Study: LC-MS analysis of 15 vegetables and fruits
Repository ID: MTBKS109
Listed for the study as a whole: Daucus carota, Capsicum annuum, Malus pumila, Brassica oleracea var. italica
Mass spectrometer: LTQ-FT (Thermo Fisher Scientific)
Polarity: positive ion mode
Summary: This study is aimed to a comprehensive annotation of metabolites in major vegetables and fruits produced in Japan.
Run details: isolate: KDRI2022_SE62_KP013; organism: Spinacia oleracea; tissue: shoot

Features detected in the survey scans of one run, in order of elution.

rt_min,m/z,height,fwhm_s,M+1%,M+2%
47.40,847.229,1.3e7,19,43,14
47.40,695.294,1.6e6,25,41,10
47.40,339.107,2.9e5,16,19,-
47.46,347.076,2.0e5,19,17,-
47.50,873.413,7.4e5,16,48,15
47.55,817.220,2.8e6,18,41,12
47.55,375.155,5.1e5,18,22,-
47.55,915.461,4.1e5,14,51,-
47.62,493.316,9.2e5,15,32,-
47.62,457.295,3.3e5,15,-,-
47.62,475.305,2.5e5,15,-,-
47.70,509.094,9.8e5,25,24,5
47.75,677.281,5.9e6,21,42,10
47.75,495.332,9.2e5,16,33,7
47.75,693.279,6.3e5,25,41,-
47.75,477.321,6.3e5,21,33,-
47.75,459.310,5.8e5,21,30,-
47.88,592.203,4.5e5,17,29,5
48.04,366.175,7.0e5,22,16,-
48.11,495.186,4.8e5,22,24,-
48.11,395.097,3.0e5,17,18,-
48.11,331.138,2.2e5,22,16,-
48.17,523.108,2.3e5,21,25,-
48.17,569.113,2.1e5,21,27,-
48.24,589.191,2.0e5,21,31,-
48.32,485.107,1.1e6,27,27,6
48.40,694.161,4.6e5,30,35,-
48.40,655.149,3.0e5,16,30,-
48.40,853.385,2.1e5,16,47,-
48.46,356.097,2.0e5,33,16,-
48.51,847.229,1.7e6,15,44,13
48.55,1001.460,1.3e6,17,53,18
48.55,839.407,4.4e5,17,45,16
48.55,559.363,2.9e5,12,32,-
48.60,960.426,3.7e5,14,47,-
48.99,792.381,3.2e5,18,-,-
49.16,523.107,5.8e7,21,24,6
49.16,1045.210,1.8e6,21,51,19
49.16,347.076,8.3e5,21,20,-
49.16,677.018,2.0e5,35,-,-
